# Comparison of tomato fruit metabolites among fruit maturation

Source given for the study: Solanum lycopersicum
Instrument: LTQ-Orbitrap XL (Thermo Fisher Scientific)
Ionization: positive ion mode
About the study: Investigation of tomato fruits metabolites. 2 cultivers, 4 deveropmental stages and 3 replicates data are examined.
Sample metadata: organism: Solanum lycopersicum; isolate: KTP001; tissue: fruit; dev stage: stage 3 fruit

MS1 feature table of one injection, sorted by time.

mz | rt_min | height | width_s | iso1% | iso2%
578.153 | 62.21 | 3.9e4 | 22 | - | -
283.282 | 62.30 | 1.1e5 | 30 | - | -
327.125 | 62.39 | 4.5e4 | 21 | - | -
327.114 | 62.49 | 5.7e4 | 21 | - | -
578.292 | 62.52 | 4.5e4 | 19 | - | -
236.092 | 62.68 | 3.8e4 | 59 | - | -
195.088 | 62.71 | 1.2e5 | 99 | - | -
199.312 | 62.71 | 6.5e4 | 19 | - | -
577.865 | 62.74 | 3.6e4 | 10 | - | -
327.111 | 62.90 | 3.9e4 | 14 | - | -
327.122 | 63.00 | 5.9e4 | 19 | - | -
578.052 | 63.00 | 3.4e4 | 25 | - | -
235.175 | 63.03 | 6.2e4 | 31 | - | -
327.116 | 63.03 | 4.7e4 | 17 | - | -
354.337 | 63.06 | 1.0e5 | 21 | 26 | -
818.412 | 63.06 | 4.0e4 | 15 | - | -
578.106 | 63.06 | 3.4e4 | 23 | - | -
625.276 | 63.13 | 7.1e4 | 1214 | - | -
137.096 | 63.16 | 5.0e4 | 1396 | - | -
327.109 | 63.16 | 4.8e4 | 6 | - | -
199.309 | 63.22 | 6.1e4 | 42 | - | -
578.026 | 63.22 | 4.2e4 | 11 | - | -
327.102 | 63.26 | 4.9e4 | 19 | - | -
195.088 | 63.35 | 1.1e5 | 105 | - | -
127.039 | 63.38 | 1.4e5 | 537 | - | -
235.176 | 63.38 | 7.6e4 | 21 | - | -
199.306 | 63.38 | 6.3e4 | 12 | - | -
578.052 | 63.42 | 3.9e4 | 17 | - | -
327.078 | 63.51 | 5.7e4 | 13 | - | -
577.751 | 63.51 | 3.9e4 | 17 | - | -
199.309 | 63.57 | 6.1e4 | 23 | - | -
327.090 | 63.73 | 4.1e4 | 12 | - | -
327.096 | 63.80 | 4.2e4 | 21 | - | -
199.313 | 63.93 | 7.6e4 | 6 | - | -
327.102 | 63.99 | 4.3e4 | 19 | - | -
199.309 | 64.02 | 6.3e4 | 19 | - | -
235.173 | 64.02 | 4.9e4 | 25 | - | -
577.984 | 64.05 | 3.5e4 | 31 | - | -
235.186 | 64.21 | 6.1e4 | 77 | - | -
327.111 | 64.21 | 5.3e4 | 17 | - | -
199.312 | 64.28 | 4.8e4 | 8 | - | -
235.176 | 64.40 | 7.2e4 | 23 | - | -
282.222 | 64.44 | 3.5e4 | 57 | - | -
327.085 | 64.50 | 3.5e4 | 13 | - | -
327.091 | 64.53 | 4.9e4 | 6 | - | -
540.612 | 64.63 | 4.9e4 | 21 | 81 | -
235.176 | 64.72 | 6.4e4 | 10 | - | -
199.309 | 64.82 | 6.5e4 | 23 | - | -
195.088 | 64.98 | 9.8e4 | 258 | - | -
199.301 | 65.14 | 5.7e4 | 8 | - | -
578.116 | 65.14 | 4.4e4 | 29 | - | -
578.100 | 65.14 | 3.7e4 | 10 | - | -
578.038 | 65.14 | 3.7e4 | 10 | - | -
199.304 | 65.17 | 5.9e4 | 25 | - | -
235.176 | 65.27 | 1.4e5 | 10 | - | -
378.026 | 65.27 | 4.3e4 | 8 | - | -
376.029 | 65.27 | 3.7e4 | 12 | - | -
376.046 | 65.30 | 3.8e4 | 10 | - | -
554.176 | 65.33 | 6.1e4 | 17 | 32 | 25
371.101 | 65.40 | 9.5e4 | 15 | 23 | 15
199.304 | 65.46 | 6.3e4 | 50 | - | -
327.100 | 65.46 | 5.0e4 | 13 | - | -
235.175 | 65.52 | 9.2e4 | 23 | - | -
327.092 | 65.52 | 5.1e4 | 17 | - | -
540.612 | 65.59 | 3.9e4 | 15 | - | -
327.086 | 65.62 | 3.5e4 | 13 | - | -
235.187 | 65.69 | 5.1e4 | 12 | - | -
327.106 | 65.75 | 4.8e4 | 11 | - | -
577.949 | 65.84 | 4.7e4 | 12 | - | -
578.212 | 65.91 | 3.4e4 | 14 | - | -
327.090 | 65.97 | 4.5e4 | 19 | - | -
578.166 | 65.97 | 3.8e4 | 12 | - | -
235.175 | 66.01 | 5.5e4 | 37 | - | -
327.099 | 66.01 | 5.2e4 | 17 | - | -
111.080 | 66.14 | 4.6e4 | 29 | - | -
199.304 | 66.20 | 6.7e4 | 8 | - | -
327.109 | 66.20 | 5.3e4 | 21 | - | -
578.115 | 66.20 | 4.6e4 | 6 | - | -
578.141 | 66.20 | 3.8e4 | 19 | - | -
578.198 | 66.20 | 3.5e4 | 35 | - | -
577.897 | 66.58 | 4.5e4 | 13 | - | -
327.122 | 66.58 | 4.3e4 | 17 | - | -
540.947 | 66.65 | 3.8e4 | 10 | - | -
235.175 | 66.71 | 4.9e4 | 23 | - | -
171.102 | 66.71 | 3.8e4 | 186 | - | -
327.105 | 66.74 | 5.5e4 | 9 | - | -
577.987 | 66.74 | 4.6e4 | 23 | - | -
578.013 | 66.74 | 3.6e4 | 19 | - | -
199.298 | 66.77 | 5.1e4 | 19 | - | -
327.130 | 66.87 | 4.6e4 | 6 | - | -
194.081 | 67.09 | 7.9e4 | 349 | - | -
199.293 | 67.22 | 5.9e4 | 23 | - | -
327.116 | 67.22 | 5.6e4 | 15 | - | -
199.295 | 67.29 | 6.3e4 | 25 | - | -
235.175 | 67.29 | 6.0e4 | 31 | - | -
145.050 | 67.32 | 1.9e5 | 490 | - | -
327.122 | 67.41 | 4.8e4 | 14 | - | -
384.347 | 67.54 | 5.0e4 | 29 | - | -
338.342 | 67.61 | 6.6e4 | 33 | - | -
327.144 | 67.61 | 3.6e4 | 6 | - | -
235.175 | 67.64 | 6.1e4 | 29 | - | -
327.139 | 67.64 | 4.9e4 | 12 | - | -
327.129 | 67.67 | 3.6e4 | 6 | - | -
578.162 | 67.67 | 3.4e4 | 29 | - | -
199.298 | 67.74 | 6.4e4 | 12 | - | -
235.184 | 67.77 | 1.0e5 | 29 | - | -
578.032 | 67.77 | 3.4e4 | 10 | - | -
310.310 | 67.80 | 8.8e4 | 21 | 23 | -
327.099 | 68.16 | 4.4e4 | 14 | - | -
235.176 | 68.29 | 1.2e5 | 15 | - | -
327.105 | 68.32 | 5.4e4 | 6 | - | -
534.937 | 68.38 | 4.8e4 | 8 | - | -
578.201 | 68.45 | 4.2e4 | 35 | - | -
578.258 | 68.48 | 3.5e4 | 8 | - | -
199.294 | 68.54 | 5.9e4 | 17 | - | -
235.185 | 68.61 | 5.3e4 | 48 | 23 | -
327.128 | 68.64 | 4.2e4 | 25 | - | -
147.031 | 68.70 | 8.6e4 | 2018 | - | -
236.178 | 68.70 | 5.4e4 | 43 | - | -
578.187 | 68.70 | 3.4e4 | 23 | - | -
199.289 | 68.77 | 6.2e4 | 8 | - | -
199.291 | 68.80 | 5.9e4 | 17 | - | -
327.114 | 68.83 | 5.0e4 | 10 | - | -
235.174 | 68.93 | 5.2e4 | 31 | - | -
199.294 | 68.93 | 5.0e4 | 35 | - | -
327.118 | 68.96 | 4.7e4 | 12 | - | -
235.176 | 69.03 | 6.6e4 | 37 | - | -
235.189 | 69.06 | 3.9e4 | 52 | - | -
327.113 | 69.16 | 3.5e4 | 10 | - | -
288.253 | 69.19 | 3.6e4 | 333 | - | -
327.109 | 69.22 | 4.7e4 | 14 | - | -
540.947 | 69.25 | 4.6e4 | 25 | - | -
327.122 | 69.32 | 5.2e4 | 8 | - | -
195.088 | 69.35 | 7.6e4 | 41 | - | -
578.394 | 69.38 | 3.8e4 | 15 | - | -
235.174 | 69.51 | 5.7e4 | 23 | - | -
235.175 | 69.54 | 6.0e4 | 54 | - | -
235.184 | 69.61 | 7.7e4 | 45 | - | -
199.290 | 69.61 | 6.9e4 | 31 | - | -
327.110 | 69.61 | 5.9e4 | 10 | - | -
578.211 | 69.61 | 3.9e4 | 8 | - | -
578.295 | 69.64 | 3.5e4 | 10 | - | -
199.289 | 69.83 | 6.7e4 | 13 | - | -
327.121 | 69.83 | 5.1e4 | 15 | - | -
327.118 | 69.96 | 3.8e4 | 18 | - | -
578.321 | 70.03 | 3.4e4 | 8 | - | -
199.290 | 70.13 | 7.2e4 | 23 | - | -
327.116 | 70.13 | 3.5e4 | 37 | - | -
327.125 | 70.22 | 4.3e4 | 14 | - | -
327.129 | 70.26 | 3.8e4 | 20 | - | -
578.025 | 70.35 | 3.4e4 | 16 | - | -
811.418 | 70.48 | 8.0e4 | 8 | - | -
327.147 | 70.58 | 5.0e4 | 20 | - | -
578.447 | 70.58 | 3.5e4 | 14 | - | -
534.937 | 70.61 | 4.1e4 | 16 | - | -
235.184 | 70.68 | 9.1e4 | 35 | - | -
235.175 | 70.68 | 7.7e4 | 22 | - | -
535.271 | 70.74 | 4.3e4 | 31 | - | -
199.291 | 70.78 | 4.4e4 | 12 | - | -
235.169 | 70.78 | 3.6e4 | 39 | - | -
195.088 | 70.81 | 8.1e4 | 94 | - | -
378.045 | 70.87 | 3.6e4 | 8 | - | -
327.141 | 70.91 | 3.9e4 | 25 | - | -
235.188 | 70.97 | 4.1e4 | 8 | - | -
577.909 | 70.97 | 3.4e4 | 18 | - | -
327.131 | 71.10 | 3.6e4 | 23 | - | -
199.286 | 71.20 | 6.4e4 | 8 | - | -
577.986 | 71.20 | 4.1e4 | 10 | - | -
327.139 | 71.26 | 5.0e4 | 8 | - | -
199.288 | 71.30 | 6.4e4 | 21 | - | -
578.221 | 71.30 | 4.6e4 | 14 | - | -
327.124 | 71.33 | 4.5e4 | 23 | - | -
628.195 | 71.36 | 5.9e4 | 18 | 39 | 24
758.569 | 71.39 | 3.8e4 | 113 | - | -
540.612 | 71.56 | 4.3e4 | 29 | - | -
130.050 | 71.62 | 2.9e5 | 340 | 6 | -
195.088 | 71.62 | 7.1e4 | 68 | - | -
578.343 | 71.62 | 4.3e4 | 8 | - | -
199.283 | 71.75 | 3.6e4 | 27 | - | -
327.145 | 71.88 | 3.7e4 | 27 | - | -
199.285 | 71.91 | 6.8e4 | 49 | - | -
204.087 | 71.98 | 6.4e4 | 865 | - | -
327.138 | 71.98 | 3.8e4 | 21 | - | -
327.132 | 72.01 | 5.0e4 | 23 | - | -
238.071 | 72.04 | 1.0e5 | 992 | - | -
235.184 | 72.04 | 8.1e4 | 43 | - | -
378.044 | 72.04 | 3.7e4 | 56 | - | -
230.102 | 72.07 | 1.6e5 | 1943 | - | -
714.551 | 72.56 | 9.5e4 | 20 | 45 | -
199.283 | 72.56 | 5.6e4 | 14 | - | -
578.209 | 72.63 | 3.8e4 | 10 | - | -
235.184 | 72.66 | 1.1e5 | 72 | - | -
376.045 | 72.66 | 3.5e4 | 18 | - | -
235.176 | 72.69 | 7.0e4 | 20 | - | -
235.191 | 72.76 | 4.1e4 | 12 | - | -
534.937 | 72.86 | 3.7e4 | 20 | - | -
235.175 | 72.92 | 7.5e4 | 8 | - | -
327.129 | 72.92 | 4.6e4 | 14 | - | -
578.193 | 72.92 | 3.5e4 | 31 | - | -
199.279 | 72.99 | 3.5e4 | 14 | - | -
578.364 | 73.05 | 3.4e4 | 12 | - | -
199.282 | 73.08 | 5.1e4 | 18 | - | -
714.551 | 73.18 | 3.5e4 | 20 | - | -
327.134 | 73.21 | 4.4e4 | 35 | - | -
199.282 | 73.31 | 5.5e4 | 23 | - | -
392.287 | 73.34 | 8.2e4 | 33 | - | -
235.177 | 73.41 | 7.2e4 | 20 | - | -
149.023 | 73.44 | 7.9e4 | 27 | - | -
261.148 | 73.44 | 4.0e4 | 25 | - | -
391.284 | 73.47 | 3.0e5 | 29 | - | -
279.159 | 73.47 | 4.9e4 | 33 | - | -
199.283 | 73.54 | 5.8e4 | 25 | - | -
327.140 | 73.54 | 5.1e4 | 8 | - | -
327.117 | 73.70 | 4.0e4 | 15 | - | -
195.088 | 73.73 | 7.2e4 | 262 | - | -
578.391 | 73.86 | 3.7e4 | 9 | - | -
327.138 | 73.89 | 4.2e4 | 13 | - | -
327.128 | 73.92 | 3.5e4 | 22 | - | -
578.296 | 74.09 | 3.8e4 | 10 | - | -
321.315 | 74.12 | 6.4e4 | 22 | - | -
327.112 | 74.12 | 3.4e4 | 16 | - | -
235.175 | 74.21 | 6.1e4 | 24 | - | -
327.122 | 74.21 | 5.3e4 | 37 | - | -
578.203 | 74.21 | 3.4e4 | 22 | - | -
327.118 | 74.33 | 4.4e4 | 7 | - | -
199.279 | 74.39 | 5.0e4 | 31 | - | -
327.127 | 74.45 | 4.0e4 | 11 | - | -
199.281 | 74.65 | 5.0e4 | 23 | - | -
327.129 | 74.68 | 4.5e4 | 10 | - | -
235.175 | 74.75 | 4.4e4 | 33 | - | -
235.185 | 74.81 | 6.3e4 | 18 | - | -
540.612 | 75.01 | 4.4e4 | 59 | - | -
235.186 | 75.04 | 6.3e4 | 10 | 17 | -
235.175 | 75.04 | 5.6e4 | 14 | - | -
327.134 | 75.04 | 3.7e4 | 20 | - | -
339.345 | 75.07 | 3.9e4 | 25 | - | -
235.176 | 75.36 | 6.1e4 | 65 | - | -
111.020 | 75.40 | 5.3e4 | 246 | - | -
327.132 | 75.40 | 3.8e4 | 39 | - | -
199.280 | 75.53 | 4.6e4 | 10 | - | -
327.123 | 75.76 | 3.8e4 | 12 | - | -
327.110 | 75.98 | 3.7e4 | 12 | - | -
327.139 | 76.31 | 4.2e4 | 16 | - | -
235.184 | 76.34 | 1.1e5 | 49 | - | -
534.937 | 76.37 | 4.0e4 | 16 | - | -
818.413 | 76.37 | 3.5e4 | 23 | 36 | -
702.213 | 76.57 | 8.6e4 | 16 | 53 | 30
235.172 | 76.57 | 3.4e4 | 25 | - | -
792.562 | 76.60 | 9.6e4 | 18 | 50 | 15
613.482 | 76.67 | 4.4e4 | 20 | - | -
568.427 | 76.86 | 6.9e4 | 20 | 55 | -
327.119 | 76.86 | 4.6e4 | 18 | - | -
545.944 | 76.86 | 3.4e4 | 12 | - | -
199.267 | 76.93 | 4.4e4 | 16 | - | -
578.148 | 77.06 | 3.6e4 | 10 | - | -
199.270 | 77.12 | 5.8e4 | 18 | - | -
578.170 | 77.12 | 3.5e4 | 14 | - | -
235.188 | 77.19 | 5.7e4 | 16 | - | -
235.174 | 77.22 | 4.5e4 | 43 | - | -
235.176 | 77.32 | 9.1e4 | 25 | - | -
376.045 | 77.35 | 4.2e4 | 12 | - | -
378.044 | 77.35 | 3.8e4 | 72 | - | -
199.267 | 77.42 | 5.4e4 | 14 | - | -
235.176 | 77.74 | 7.6e4 | 57 | - | -
534.937 | 77.81 | 5.9e4 | 12 | 64 | -
760.587 | 77.81 | 5.1e4 | 143 | - | -
327.127 | 78.17 | 3.9e4 | 25 | - | -
540.612 | 78.20 | 5.2e4 | 67 | - | -
535.271 | 78.20 | 3.6e4 | 14 | - | -
235.177 | 78.30 | 1.0e5 | 14 | - | -
235.184 | 78.30 | 8.8e4 | 43 | - | -
811.418 | 78.46 | 9.0e4 | 29 | - | -
540.947 | 78.46 | 4.2e4 | 29 | - | -
535.271 | 78.49 | 4.3e4 | 8 | - | -
818.412 | 78.49 | 4.2e4 | 14 | 85 | -
327.115 | 78.56 | 4.1e4 | 22 | - | -
199.264 | 78.66 | 4.4e4 | 22 | - | -
235.175 | 78.69 | 7.2e4 | 10 | - | -
235.189 | 78.85 | 4.8e4 | 45 | - | -
327.116 | 78.92 | 3.9e4 | 12 | - | -
235.176 | 78.95 | 9.1e4 | 14 | - | -
199.260 | 79.31 | 4.6e4 | 16 | - | -
378.043 | 79.41 | 3.6e4 | 45 | - | -
235.186 | 79.47 | 6.0e4 | 53 | 9 | -
327.129 | 79.54 | 3.5e4 | 16 | - | -
540.612 | 79.73 | 4.5e4 | 22 | 76 | -
340.357 | 79.73 | 4.0e4 | 18 | - | -
199.257 | 79.90 | 4.5e4 | 14 | - | -
235.184 | 79.96 | 1.2e5 | 70 | - | -
235.186 | 79.96 | 9.8e4 | 20 | - | -
199.259 | 80.29 | 3.8e4 | 25 | - | -
235.176 | 80.35 | 1.4e5 | 10 | - | -
235.175 | 80.35 | 6.9e4 | 20 | - | -
199.262 | 80.48 | 3.6e4 | 33 | - | -
776.232 | 80.78 | 1.0e5 | 16 | 54 | 35
540.612 | 80.78 | 4.8e4 | 67 | - | -
534.937 | 80.78 | 3.8e4 | 31 | - | -
740.523 | 80.87 | 5.1e4 | 29 | - | -
199.264 | 80.94 | 3.7e4 | 10 | - | -
535.271 | 81.00 | 3.5e4 | 10 | - | -
714.507 | 81.07 | 3.7e4 | 24 | 33 | -
444.405 | 81.33 | 3.8e4 | 20 | 31 | -
235.175 | 81.40 | 7.1e4 | 57 | - | -
327.116 | 81.43 | 3.7e4 | 14 | - | -
235.177 | 81.56 | 9.3e4 | 27 | - | -
199.263 | 81.56 | 4.3e4 | 24 | - | -
199.262 | 81.89 | 3.8e4 | 20 | - | -
199.264 | 82.02 | 3.6e4 | 18 | - | -
235.176 | 82.22 | 6.4e4 | 31 | - | -
540.947 | 82.28 | 3.8e4 | 22 | - | -
199.266 | 82.41 | 4.1e4 | 28 | - | -
327.147 | 82.48 | 3.8e4 | 16 | - | -
235.175 | 82.77 | 6.9e4 | 34 | - | -
540.612 | 82.77 | 4.6e4 | 65 | - | -
199.266 | 83.10 | 4.5e4 | 31 | - | -
235.175 | 83.20 | 5.5e4 | 49 | - | -
235.184 | 83.30 | 8.1e4 | 43 | - | -
235.169 | 83.40 | 4.2e4 | 10 | - | -
327.131 | 83.46 | 3.4e4 | 14 | - | -
235.190 | 83.49 | 3.8e4 | 18 | - | -
235.171 | 83.49 | 3.5e4 | 39 | - | -
102.091 | 83.63 | 3.0e5 | 12 | - | -
235.177 | 83.79 | 8.2e4 | 14 | - | -
199.268 | 83.89 | 3.6e4 | 22 | - | -
235.174 | 83.98 | 4.5e4 | 35 | - | -
850.251 | 84.21 | 1.2e5 | 12 | 57 | 36
199.265 | 84.25 | 3.5e4 | 10 | - | -
235.177 | 84.38 | 7.4e4 | 8 | - | -
235.187 | 84.54 | 5.0e4 | 12 | - | -
199.270 | 84.54 | 3.7e4 | 53 | - | -
235.175 | 84.58 | 5.9e4 | 8 | - | -
102.091 | 84.61 | 3.1e5 | 20 | - | -
104.107 | 84.67 | 5.3e4 | 208 | - | -
199.270 | 84.84 | 3.5e4 | 34 | - | -
102.091 | 84.87 | 2.5e5 | 100 | - | -
235.174 | 84.87 | 6.3e4 | 24 | - | -
536.165 | 85.07 | 4.1e4 | 16 | 29 | 23
235.189 | 85.17 | 3.9e4 | 16 | - | -
235.176 | 85.37 | 8.6e4 | 55 | - | -
199.274 | 85.53 | 3.8e4 | 51 | - | -
235.176 | 85.76 | 7.5e4 | 28 | - | -
235.177 | 85.76 | 7.4e4 | 20 | - | -
199.276 | 86.08 | 3.5e4 | 20 | - | -
235.176 | 86.38 | 1.2e5 | 12 | - | -
199.278 | 86.38 | 4.1e4 | 18 | - | -
235.190 | 86.41 | 3.5e4 | 57 | - | -
716.552 | 86.71 | 1.1e5 | 855 | - | -
760.578 | 86.71 | 6.1e4 | 756 | 47 | -
235.175 | 86.74 | 9.5e4 | 43 | - | -
924.270 | 86.90 | 1.1e5 | 12 | 61 | 49
311.001 | 87.00 | 1.1e5 | 3349 | - | -
199.281 | 87.06 | 3.5e4 | 22 | - | -
235.176 | 87.33 | 9.4e4 | 47 | - | -
199.282 | 87.55 | 3.8e4 | 35 | - | -
235.184 | 87.72 | 1.6e5 | 20 | - | -
327.105 | 87.72 | 3.8e4 | 10 | - | -
199.283 | 87.82 | 3.9e4 | 22 | - | -
512.416 | 87.88 | 9.3e4 | 965 | - | -
610.184 | 87.91 | 2.9e5 | 14 | 37 | 24
235.187 | 88.11 | 3.6e4 | 14 | - | -
482.405 | 88.24 | 2.5e5 | 963 | - | -
614.484 | 88.24 | 2.4e5 | 963 | - | -
438.379 | 88.24 | 1.7e5 | 963 | - | -
237.187 | 88.24 | 1.0e5 | 760 | - | -
571.461 | 88.24 | 8.7e4 | 855 | - | -
818.412 | 88.24 | 5.0e4 | 104 | - | -
199.284 | 88.24 | 4.8e4 | 37 | - | -
747.566 | 88.24 | 4.6e4 | 636 | 24 | -
124.015 | 88.24 | 3.7e4 | 304 | - | -
235.189 | 88.24 | 3.7e4 | 38 | - | -
363.310 | 88.37 | 4.4e4 | 819 | - | -
562.540 | 88.37 | 3.5e4 | 34 | - | -
628.499 | 88.41 | 1.8e5 | 853 | - | -
235.170 | 88.41 | 4.8e4 | 16 | - | -
421.352 | 88.41 | 4.1e4 | 671 | - | -
199.282 | 88.41 | 3.9e4 | 16 | - | -
897.627 | 88.44 | 1.6e5 | 16 | 58 | 21
1038.485 | 88.44 | 1.3e5 | 14 | 57 | 73
764.538 | 88.44 | 9.1e4 | 14 | 57 | 13
708.512 | 88.44 | 7.7e4 | 16 | 45 | -
688.521 | 88.44 | 6.6e4 | 827 | - | -
694.496 | 88.44 | 6.0e4 | 16 | 44 | -
673.529 | 88.44 | 5.6e4 | 858 | - | -
312.998 | 88.44 | 3.9e4 | 911 | - | -
750.522 | 88.47 | 8.3e4 | 14 | 47 | -
327.110 | 88.47 | 3.5e4 | 30 | - | -
235.186 | 88.54 | 6.8e4 | 40 | - | -
659.513 | 88.74 | 7.6e4 | 855 | - | -
641.270 | 88.77 | 3.9e4 | 756 | - | -
570.457 | 88.80 | 2.5e5 | 965 | - | -
235.176 | 88.80 | 7.9e4 | 14 | - | -
527.435 | 88.97 | 8.0e4 | 853 | - | -
235.175 | 89.06 | 8.4e4 | 24 | - | -
378.044 | 89.06 | 3.6e4 | 65 | - | -
644.494 | 89.10 | 8.1e4 | 855 | - | -
347.315 | 89.10 | 3.9e4 | 951 | - | -
620.582 | 89.10 | 3.5e4 | 43 | - | -
998.289 | 89.13 | 7.3e4 | 14 | 91 | 55
235.177 | 89.16 | 1.5e5 | 6 | - | -
629.503 | 89.16 | 6.9e4 | 855 | - | -
